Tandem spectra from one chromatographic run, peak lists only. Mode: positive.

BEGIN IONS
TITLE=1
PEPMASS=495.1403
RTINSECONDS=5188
259.0290 999
307.0728 22
383.2509 51
410.1554 24
413.4543 54
434.4248 31
435.3882 115
437.3607 42
439.2162 770
439.8776 35
459.4732 26
476.4916 129
477.4325 185
478.4384 56
486.7908 26
END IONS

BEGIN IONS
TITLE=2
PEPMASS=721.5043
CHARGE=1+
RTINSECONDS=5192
184.0670 482
185.0509 139
283.1945 78
491.7484 80
509.0818 84
537.5540 139
575.6484 103
588.4081 88
591.6107 98
597.6256 231
606.7805 79
633.6135 80
636.5641 98
637.4890 113
638.9777 95
660.6656 104
661.7016 551
662.6423 146
663.6799 271
668.2983 82
675.7896 92
676.7531 105
677.7501 93
685.6511 100
686.6545 206
702.8143 353
703.7365 999
704.6545 332
END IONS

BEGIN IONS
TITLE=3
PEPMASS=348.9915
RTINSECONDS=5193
123.0989 104
153.1196 79
167.0839 53
187.0728 157
225.1069 52
233.1007 52
235.1870 58
251.1606 74
261.1925 131
264.0718 69
267.0091 223
275.1126 65
288.1741 51
289.1209 302
290.2084 70
291.1721 207
292.3241 45
293.3532 105
303.3036 54
305.2680 106
307.1794 82
313.2954 145
321.3494 53
325.9572 78
330.3873 302
331.2478 999
332.2458 190
340.1027 144
END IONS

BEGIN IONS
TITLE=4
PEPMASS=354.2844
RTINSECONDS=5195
102.9637 999
175.0638 585
294.2077 36
295.1596 22
296.2208 25
336.2883 191
337.2757 244
END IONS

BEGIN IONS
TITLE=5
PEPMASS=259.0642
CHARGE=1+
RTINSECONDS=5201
106.0842 36
113.1186 48
123.0828 64
128.0158 43
135.0031 44
137.0655 107
147.1017 38
156.9269 421
174.0408 48
175.0157 45
177.1305 89
181.0584 75
185.1451 57
187.1134 71
198.9881 170
200.1041 175
201.0423 56
203.1203 99
213.1980 67
215.1149 111
216.9477 999
222.2704 44
223.2152 120
227.2274 73
240.2331 251
241.1909 399
242.1137 168
244.0294 60
END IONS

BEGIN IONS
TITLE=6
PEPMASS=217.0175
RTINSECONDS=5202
99.1104 30
114.1109 24
115.0640 71
121.0994 26
129.0360 36
135.0569 20
147.1917 54
154.9797 454
155.9984 31
157.1431 999
158.0439 86
158.9916 29
172.9999 400
174.0501 47
175.0743 148
175.9146 77
181.1460 72
189.1791 51
198.2324 73
199.1567 424
END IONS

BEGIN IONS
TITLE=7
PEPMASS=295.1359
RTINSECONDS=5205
111.0569 34
121.1339 28
123.1248 70
135.1003 27
137.1037 42
169.1663 40
177.1107 31
179.0919 128
181.0750 32
193.1591 45
197.1710 32
207.0739 66
213.0630 30
221.1656 81
223.1835 37
231.2731 44
235.1503 136
236.2062 44
237.0440 245
238.2399 41
249.2150 77
251.0935 27
253.1939 85
259.2025 87
264.9893 35
276.2653 134
277.2225 999
278.1008 109
END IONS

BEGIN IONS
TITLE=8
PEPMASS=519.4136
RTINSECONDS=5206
235.1767 69
281.1609 48
309.2346 51
319.3500 50
333.3064 51
371.3942 54
381.2148 60
387.2288 50
413.1132 71
431.2864 75
433.9779 148
435.2005 87
437.2491 133
445.3868 91
447.3980 49
458.7749 128
459.4668 405
460.4520 131
461.2261 268
462.4158 51
473.4726 89
474.4531 70
477.3201 93
483.4719 163
500.4961 93
501.4454 999
502.5105 256
510.9410 56
END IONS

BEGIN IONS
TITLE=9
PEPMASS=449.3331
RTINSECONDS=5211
149.0230 312
179.0268 999
235.0018 250
287.0157 239
295.6940 304
318.7066 271
322.8395 277
389.2367 297
391.2259 451
391.9256 274
394.7369 236
431.3584 289
431.3863 295
END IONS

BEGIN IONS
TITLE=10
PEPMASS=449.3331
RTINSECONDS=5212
85.1121 103
141.0313 337
142.0883 165
143.0940 75
149.9569 53
267.0817 66
287.2154 53
288.9848 131
290.1259 319
291.1233 275
307.2894 74
308.3345 96
309.2265 90
343.1867 71
361.2001 80
367.1971 120
375.2528 59
387.4418 89
389.2726 345
391.3237 225
403.3961 54
405.2306 75
407.3463 67
413.3194 137
430.3041 58
431.3671 999
432.3769 236
440.7433 83
END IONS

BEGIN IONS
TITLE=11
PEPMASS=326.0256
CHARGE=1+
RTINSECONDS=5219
98.9839 195
104.9923 23
123.0406 25
141.9953 30
153.0702 90
162.9976 22
163.0337 40
174.9919 36
197.0785 28
215.0232 23
216.9889 49
223.9945 259
224.9788 745
229.1010 32
233.0358 117
249.9743 105
251.0470 46
266.0055 180
266.9870 999
267.0120 137
267.9928 61
END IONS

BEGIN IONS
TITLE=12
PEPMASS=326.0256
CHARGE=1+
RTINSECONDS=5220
123.1050 52
133.0007 88
137.0490 132
174.9677 122
177.1837 57
179.0759 41
183.1509 92
195.1626 62
197.0765 148
209.1830 48
217.1261 49
220.9363 41
245.1500 218
249.2188 57
251.0623 589
253.1716 124
254.2856 40
267.0685 999
268.1737 56
269.2211 104
281.2714 83
283.1756 65
284.2184 41
285.2491 192
291.2837 69
308.3450 197
309.3440 534
310.2937 117
END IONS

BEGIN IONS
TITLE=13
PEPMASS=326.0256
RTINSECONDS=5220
222.9939 29
223.9780 49
224.9789 204
265.0051 37
266.0059 447
266.9893 999
END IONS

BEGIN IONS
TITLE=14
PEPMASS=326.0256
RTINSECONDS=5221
153.0827 42
180.9910 111
186.9391 52
191.1187 41
192.0387 41
193.1711 51
209.0744 40
233.1630 50
237.2749 47
238.0760 71
240.9668 56
247.1159 45
251.2457 69
263.1940 98
265.1801 272
266.0141 999
267.1216 392
268.0677 91
269.2110 95
279.2677 76
280.2952 116
283.2049 91
284.1786 88
290.2875 97
291.1564 65
307.2206 717
308.2111 817
309.2670 320
END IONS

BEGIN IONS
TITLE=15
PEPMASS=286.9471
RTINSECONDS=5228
104.9145 999
107.0667 21
136.0214 21
159.0555 22
161.0801 38
168.1966 35
177.0104 101
179.1535 25
181.0923 46
201.0586 24
205.0362 207
212.1428 29
213.1341 34
225.1159 21
226.1449 142
227.1127 125
228.1332 52
228.9392 51
231.0944 31
241.1022 24
243.1743 35
245.1422 118
250.2652 32
251.1842 37
268.2640 162
269.2495 246
270.2151 78
END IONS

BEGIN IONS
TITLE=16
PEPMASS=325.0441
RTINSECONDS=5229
123.0512 34
127.0994 28
137.0306 41
153.0467 25
165.0307 42
181.1112 131
193.1439 88
205.1072 27
209.1614 25
211.1642 45
223.2068 36
237.2529 104
243.1237 110
251.2190 77
263.2518 60
264.1442 60
265.1379 460
266.0499 149
267.1371 152
268.2161 27
278.2603 25
279.2966 94
281.1699 74
283.2611 117
289.3138 167
306.3100 256
307.2910 999
308.2618 43
END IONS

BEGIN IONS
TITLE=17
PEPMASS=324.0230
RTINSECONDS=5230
97.0684 58
138.0404 44
179.0574 63
182.1137 47
193.1861 51
207.2062 67
209.1463 66
224.0488 48
235.1964 81
239.0207 155
246.1519 49
251.1555 98
264.2486 425
265.0444 118
266.0941 218
267.0897 58
277.3086 71
279.2669 80
281.2267 150
282.1896 110
287.2093 48
288.2257 88
289.2522 55
295.3040 76
296.2433 54
305.2019 689
306.2336 999
307.2798 159
END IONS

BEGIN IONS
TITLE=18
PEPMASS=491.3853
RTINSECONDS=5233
211.0425 32
239.2217 30
270.3241 44
319.2529 28
329.3188 57
361.3313 47
363.3553 29
374.2253 42
379.2368 35
385.2659 35
391.1875 35
403.4111 34
405.3274 57
409.0336 132
417.4939 53
429.4877 46
431.3015 315
433.1584 177
434.2263 29
435.2873 45
438.8951 32
441.5256 50
445.3976 36
447.3815 62
449.2693 48
455.4188 134
473.5051 999
483.4639 32
END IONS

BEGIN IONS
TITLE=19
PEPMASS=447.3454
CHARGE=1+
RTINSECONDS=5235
83.0528 22
85.0654 308
99.0692 237
141.0615 851
148.9672 131
167.0705 21
287.1488 22
289.1237 999
307.2361 410
387.2849 31
429.4499 88
431.3099 26
END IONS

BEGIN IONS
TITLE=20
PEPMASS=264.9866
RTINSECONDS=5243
221.9926 48
222.9766 999
223.9781 329
224.9788 45
241.9870 25
264.9867 735
END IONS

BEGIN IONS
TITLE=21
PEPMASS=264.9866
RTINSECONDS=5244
104.9550 45
109.1243 53
111.1017 39
121.1272 33
123.0476 38
135.1046 65
137.0655 49
149.0930 93
151.1008 76
163.1882 56
177.1861 99
181.1661 59
191.1572 39
193.2318 45
195.1920 30
204.2014 108
205.1537 232
206.1981 112
207.1339 100
208.2060 48
209.1119 73
219.2080 88
223.0912 100
229.2444 81
236.2456 59
246.2377 189
247.2161 999
248.1785 49
END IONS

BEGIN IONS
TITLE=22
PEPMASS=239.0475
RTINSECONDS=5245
116.9679 396
117.9712 169
134.9784 30
138.0005 257
156.0112 28
162.0004 124
179.0270 398
180.0112 20
180.9949 158
182.1538 65
195.0362 453
196.0396 999
196.1695 29
197.0406 348
222.1861 26
END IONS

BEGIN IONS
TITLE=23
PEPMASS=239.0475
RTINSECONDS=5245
178.1516 37
179.0220 408
181.0781 25
195.0283 461
196.0492 999
197.0471 244
220.1747 33
221.1920 182
222.2735 44
END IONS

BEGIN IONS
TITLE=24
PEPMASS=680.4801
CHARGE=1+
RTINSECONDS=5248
177.2122 51
404.3548 86
506.1760 59
534.4539 52
568.5775 61
575.6382 53
595.3804 297
596.2838 81
598.2476 106
599.4599 70
602.6276 77
603.5792 98
606.5548 94
617.7662 64
620.4476 565
621.5196 154
622.5403 288
623.4811 100
624.5864 265
634.7426 64
636.5817 81
644.7403 165
645.7360 62
652.7263 66
661.8145 137
662.6339 999
663.5773 505
671.7343 59
END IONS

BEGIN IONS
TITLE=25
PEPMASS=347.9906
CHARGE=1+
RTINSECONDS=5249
123.0332 223
132.8754 68
135.0576 100
164.0435 80
176.0959 58
177.0655 62
178.0905 62
205.0743 76
206.2632 68
208.0922 55
218.9496 132
231.9635 94
235.0994 70
259.1949 171
262.8988 159
286.3052 58
288.1250 487
291.3081 93
301.9235 139
304.1724 103
305.0838 127
306.1404 103
311.1352 173
313.2514 153
324.9711 56
329.2760 540
330.1948 999
331.2044 294
END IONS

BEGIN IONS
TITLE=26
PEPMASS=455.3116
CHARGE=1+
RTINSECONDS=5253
209.0416 96
239.1440 68
267.2431 147
281.2520 84
293.1979 72
295.2222 76
315.1647 247
323.2462 173
325.2532 200
329.3108 416
358.9796 216
367.3118 231
370.2370 179
371.1962 209
373.1574 547
377.3778 87
381.3236 200
394.0948 74
395.3565 617
396.3517 92
397.3202 299
399.3029 120
413.3074 177
419.3424 148
420.4159 74
436.8036 348
437.4285 999
438.4376 303
END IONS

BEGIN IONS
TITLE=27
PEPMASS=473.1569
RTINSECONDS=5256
93.9196 33
96.0458 34
103.0755 133
104.9920 124
116.9678 196
132.9076 31
143.9252 33
195.0361 999
195.1007 41
223.8605 40
227.0406 54
237.0828 233
269.1375 45
287.1708 34
292.9187 35
296.9440 97
305.0941 130
316.7735 36
319.1092 36
361.1568 725
363.1724 51
411.3095 38
417.2189 739
451.5384 39
END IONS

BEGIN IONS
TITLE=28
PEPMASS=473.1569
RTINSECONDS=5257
194.9442 87
237.0094 999
287.1014 43
290.1803 24
290.9122 35
313.2021 51
315.1776 24
329.1975 28
331.1639 36
339.1570 27
373.3085 24
383.4647 30
385.2269 38
387.3406 31
388.2130 39
389.3929 31
391.1493 74
399.4174 40
412.2698 43
413.3150 156
415.2719 92
417.2314 740
430.3820 27
431.3051 38
437.3785 55
454.3972 93
455.3756 207
456.1889 97
END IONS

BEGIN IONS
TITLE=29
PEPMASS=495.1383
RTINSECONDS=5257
259.0649 999
383.1404 90
439.2032 363
END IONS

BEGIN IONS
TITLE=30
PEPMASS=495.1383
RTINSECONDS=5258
259.0246 999
383.2852 38
407.3815 26
413.2801 67
434.4871 32
435.3542 76
437.3065 30
439.2238 729
459.4436 28
476.4442 98
477.4264 199
478.4737 30
END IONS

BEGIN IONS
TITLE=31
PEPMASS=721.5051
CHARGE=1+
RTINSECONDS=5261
184.0245 333
423.2806 120
449.2901 81
469.4709 120
484.4983 91
485.4692 148
493.3640 95
537.6445 93
551.3750 116
575.6254 88
591.3179 115
596.5427 90
597.6145 134
636.2996 192
639.3822 197
643.7151 71
658.5508 119
660.7261 130
661.5507 511
662.3868 83
663.4562 278
677.7089 107
679.1009 85
686.1153 161
691.8818 157
702.7282 288
703.6846 999
704.7039 281
END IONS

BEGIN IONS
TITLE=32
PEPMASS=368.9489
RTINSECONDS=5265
95.0855 48
104.9922 999
106.0863 84
109.1007 37
123.0416 21
123.1166 20
135.1170 34
141.9956 25
147.1175 31
179.1034 27
183.0636 28
205.0454 34
209.0784 32
223.0947 25
237.1104 43
243.2108 20
281.1361 22
283.9088 43
295.1505 35
324.3290 24
327.0778 114
END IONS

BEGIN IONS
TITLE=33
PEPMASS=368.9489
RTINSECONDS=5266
123.0026 43
135.1013 29
137.0367 47
146.9917 34
181.0821 56
186.9947 67
197.1240 33
223.1202 28
233.1662 37
237.1264 54
243.1236 37
247.2724 27
255.2679 34
259.3042 29
273.2553 28
281.2231 51
286.9668 999
295.1528 107
308.3192 96
309.1662 293
311.1517 65
323.2767 52
326.3267 29
327.2286 92
332.3501 46
333.2786 49
350.2812 233
351.2651 432
END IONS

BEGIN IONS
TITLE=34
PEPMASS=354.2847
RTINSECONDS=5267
102.9946 999
175.0228 473
182.0167 28
269.0259 25
272.0871 22
294.2139 27
295.1679 28
318.2547 30
319.3101 28
336.2936 209
337.2273 220
END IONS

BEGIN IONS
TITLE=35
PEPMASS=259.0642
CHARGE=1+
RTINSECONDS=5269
85.0268 26
85.9793 22
101.0780 34
123.0654 39
141.0276 26
151.1949 93
154.1228 31
156.9474 365
174.2212 101
176.0828 35
177.0935 40
184.9840 180
190.1952 56
198.0550 33
199.2072 108
200.1172 81
202.2234 54
206.1789 46
215.1898 152
216.0547 126
217.1485 999
223.2096 56
225.2310 34
229.2910 20
230.1911 30
240.2207 239
241.1545 556
242.2177 106
END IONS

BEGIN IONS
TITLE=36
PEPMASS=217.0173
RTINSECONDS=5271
59.0518 61
100.0816 28
110.0498 51
110.9724 75
114.1052 39
115.0926 87
139.0497 23
155.0182 247
157.0510 999
158.0671 47
173.0966 312
174.9599 149
175.9987 165
181.1629 34
198.1652 75
199.1350 330
200.0296 32
END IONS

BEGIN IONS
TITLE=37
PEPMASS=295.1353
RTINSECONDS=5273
109.0310 34
123.0311 113
135.0581 33
149.0861 62
157.0696 35
175.1676 40
176.9955 57
179.1053 112
181.0839 41
193.1350 32
197.0538 48
207.1428 53
209.0945 51
221.0703 38
222.0753 39
231.2908 46
235.1295 181
236.1013 49
237.0649 511
239.1762 44
249.1437 76
251.2950 55
253.0277 79
259.1714 105
267.2514 119
276.3018 85
277.1625 999
278.0835 98
END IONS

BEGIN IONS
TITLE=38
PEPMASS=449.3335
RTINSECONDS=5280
91.9359 320
104.9921 430
123.1166 573
125.0044 341
137.1079 557
138.0002 855
149.0238 931
154.1415 380
179.0265 999
212.8266 389
304.2224 388
321.1626 446
337.1941 370
342.9641 452
367.1770 540
389.2268 583
391.2761 415
396.7461 355
396.7808 393
431.3924 878
END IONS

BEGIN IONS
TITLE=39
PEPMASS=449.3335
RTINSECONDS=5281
85.0441 130
141.1020 304
142.1379 261
149.0879 57
150.1419 52
289.2570 138
290.1949 251
291.1709 301
292.2347 53
307.3325 65
308.2342 113
309.3080 97
361.4333 58
364.3338 82
367.2201 100
387.3723 56
388.4112 54
389.3027 376
390.3263 59
391.2408 211
403.4622 89
405.2894 84
406.4617 97
407.4405 67
408.2630 52
413.4839 106
431.4934 999
432.3773 126
END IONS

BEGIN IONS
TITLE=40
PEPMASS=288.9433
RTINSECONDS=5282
104.9921 999
106.0860 365
144.9407 25
172.9717 146
174.9145 72
227.2004 149
228.2041 25
229.0341 49
END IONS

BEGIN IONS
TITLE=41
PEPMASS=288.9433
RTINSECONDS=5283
88.0612 186
93.8877 29
104.9343 623
105.9639 999
107.0007 51
128.9674 26
135.1389 32
149.0829 27
161.0312 32
173.1543 69
203.1161 84
205.1711 37
207.0852 33
217.1301 26
225.0444 38
227.1312 273
228.1597 150
229.0586 211
230.1167 68
231.0598 197
243.2707 38
247.0386 61
248.0087 44
258.0063 58
261.1660 39
270.3098 180
271.2176 311
272.2201 67
END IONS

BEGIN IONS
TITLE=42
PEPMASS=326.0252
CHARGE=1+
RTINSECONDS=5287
98.9839 199
133.0859 22
137.0574 20
141.9960 24
153.0695 36
163.0340 49
174.9918 46
183.0233 22
197.0780 23
216.9892 57
223.9946 195
224.9790 554
233.0361 75
245.1478 31
249.9742 112
251.0475 32
266.0054 167
266.9869 999
267.0116 170
267.9927 59
END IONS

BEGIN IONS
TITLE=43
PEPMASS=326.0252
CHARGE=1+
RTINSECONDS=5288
133.1324 77
137.1105 96
151.0773 67
155.1722 44
163.0633 44
174.9888 89
177.0535 54
183.1067 45
195.1477 68
197.0935 198
221.1759 87
238.2670 70
239.2035 112
245.0696 246
250.9624 632
253.1831 97
265.2582 55
266.2272 111
267.0591 999
268.1060 50
269.1192 62
281.2756 51
284.7436 104
285.3505 134
298.3189 54
308.2610 318
309.2394 523
310.3213 107
END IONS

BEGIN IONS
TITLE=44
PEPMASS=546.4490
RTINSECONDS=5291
340.0243 40
361.2768 34
379.2215 41
429.1402 36
430.4489 35
435.3361 40
445.7421 33
447.4585 324
458.5255 54
461.1441 117
462.3105 33
464.1049 49
465.3137 96
484.4168 40
486.3235 156
487.2896 113
488.4225 164
489.3964 56
501.8567 74
503.8259 36
504.9890 64
510.4061 41
511.3645 91
515.7432 32
527.5728 193
528.5098 589
529.4517 999
538.0657 49
END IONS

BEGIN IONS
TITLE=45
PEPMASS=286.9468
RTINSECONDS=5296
104.9585 999
119.0241 27
121.0422 30
123.0937 41
137.0745 43
169.0782 45
171.1271 30
175.2278 31
177.1373 56
203.1269 47
205.0890 119
209.1632 27
213.1416 57
223.1772 49
225.1248 28
226.2439 68
227.1534 193
228.2108 50
228.9992 161
241.2142 38
243.1093 31
244.1557 98
245.1876 96
251.2538 34
259.2052 45
268.2547 199
269.2030 360
270.2207 97
END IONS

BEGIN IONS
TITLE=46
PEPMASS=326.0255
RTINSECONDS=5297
122.9946 66
137.0691 70
165.1773 53
181.1218 84
183.1297 59
193.1632 91
197.1806 104
206.0459 53
209.1774 62
210.1955 58
211.2337 132
233.2301 92
237.2403 168
241.1092 96
244.1109 108
263.2641 83
265.2228 223
266.0232 999
267.1284 550
268.1585 164
283.2409 182
284.2815 221
289.3425 123
290.3477 54
298.2734 74
307.3086 888
308.2472 972
309.3240 308
END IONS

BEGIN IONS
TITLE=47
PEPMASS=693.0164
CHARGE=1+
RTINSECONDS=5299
184.0703 53
309.3562 55
437.3944 36
457.4391 29
476.4222 29
505.4438 54
523.3505 28
547.5126 41
605.4886 36
607.9852 123
610.6431 35
611.4376 70
617.6736 38
619.6378 27
631.6377 52
632.7549 162
633.5234 147
634.9985 999
636.0777 47
637.5792 39
649.4145 27
651.5383 29
656.6236 27
657.6373 43
674.6924 352
675.6289 361
676.6375 51
684.6399 26
END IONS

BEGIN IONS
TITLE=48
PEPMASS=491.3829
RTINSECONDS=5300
211.0912 47
239.0844 54
293.1494 68
323.1790 57
329.2653 54
359.1863 42
373.3581 54
385.3156 53
387.2380 43
389.2904 43
403.4836 91
406.1757 62
409.0969 323
417.3627 61
429.3390 66
431.2249 459
432.4189 72
433.3622 205
434.4467 44
435.3938 118
445.4072 74
447.3613 80
448.7979 67
449.7810 58
455.2666 140
473.3505 999
474.3278 296
482.4164 60
END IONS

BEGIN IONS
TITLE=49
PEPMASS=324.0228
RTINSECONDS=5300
179.0270 36
222.9766 236
239.0002 86
264.0031 436
264.9869 999
306.1676 27
END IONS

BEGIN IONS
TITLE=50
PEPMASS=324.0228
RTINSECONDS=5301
165.1773 139
179.0776 244
180.1484 71
191.1102 57
193.0825 49
207.1548 54
209.1579 64
221.2489 74
234.9738 250
239.0715 90
249.2758 58
250.2138 76
261.2178 76
263.2238 240
264.1803 517
265.1288 319
266.1689 178
277.3415 171
278.2076 96
279.2573 65
280.2668 74
281.2012 52
282.1300 138
288.2678 74
296.3591 76
305.2387 855
306.1925 999
307.3445 258
END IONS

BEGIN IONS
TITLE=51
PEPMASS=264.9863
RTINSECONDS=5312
221.9926 58
222.9765 999
223.9781 373
224.9788 60
241.9879 28
264.9868 798
END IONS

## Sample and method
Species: Homo sapiens
MS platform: LTQ Orbitrap Velos
This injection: method: lipidomics, positive mode; treatment: MERS-CoV delta4b mutant infection; time: 0 hours; material: Calu-3 2B4 cells
Data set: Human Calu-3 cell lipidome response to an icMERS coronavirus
